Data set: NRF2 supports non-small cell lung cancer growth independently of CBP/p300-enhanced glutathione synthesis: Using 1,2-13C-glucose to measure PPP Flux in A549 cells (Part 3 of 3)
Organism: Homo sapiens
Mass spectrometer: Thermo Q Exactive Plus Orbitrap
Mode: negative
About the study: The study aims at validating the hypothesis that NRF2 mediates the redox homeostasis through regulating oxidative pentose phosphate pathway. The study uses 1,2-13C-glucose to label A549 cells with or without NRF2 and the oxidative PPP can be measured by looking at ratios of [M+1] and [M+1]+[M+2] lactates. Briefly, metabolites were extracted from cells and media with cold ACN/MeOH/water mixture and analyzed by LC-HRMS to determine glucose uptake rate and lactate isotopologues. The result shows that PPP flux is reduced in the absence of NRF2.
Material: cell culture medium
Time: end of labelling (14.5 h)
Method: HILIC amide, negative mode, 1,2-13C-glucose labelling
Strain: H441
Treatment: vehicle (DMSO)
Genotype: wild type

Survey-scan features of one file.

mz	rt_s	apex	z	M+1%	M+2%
143.035	7	8.3e4	-	-	-
130.027	7	8.1e4	-	-	-
109.040	7	1.2e6	-	-	-
60.016	7	1.2e6	-	-	-
95.024	7	7.7e5	-	-	-
91.029	7	7.3e5	-	-	-
72.992	7	7.1e5	-	-	-
122.035	7	6.5e5	-	-	-
96.008	7	5.7e5	-	-	-
108.019	7	5.6e5	-	-	-
86.024	7	5.5e5	-	-	-
111.019	7	5.0e5	-	-	-
73.028	7	4.7e5	-	-	-
124.051	7	4.3e5	-	-	-
125.035	7	4.2e5	-	-	-
82.029	7	3.8e5	-	-	-
137.035	7	3.6e5	-	-	-
72.008	7	3.6e5	-	-	-
101.060	7	3.5e5	-	-	-
123.019	7	3.2e5	-	-	-
84.008	7	2.6e5	-	-	-
87.008	7	2.5e5	-	-	-
112.039	7	2.1e5	-	-	-
121.027	7	1.6e5	-	-	-
128.034	7	1.4e5	-	-	-
164.046	7	1.4e5	-	-	-
135.019	7	1.4e5	-	-	-
71.013	7	1.3e5	-	-	-
140.046	7	1.2e5	-	-	-
101.023	7	1.0e5	-	-	-
151.050	7	9.3e4	-	-	-
149.046	7	9.0e4	-	-	-
118.004	8	1.2e6	-	-	-
116.024	8	9.0e5	-	-	-
93.008	8	7.5e5	-	-	-
131.035	8	6.8e5	-	-	-
91.029	8	6.6e5	-	-	-
107.035	8	6.0e5	-	-	-
103.016	8	4.3e5	-	-	-
118.040	8	3.4e5	-	-	-
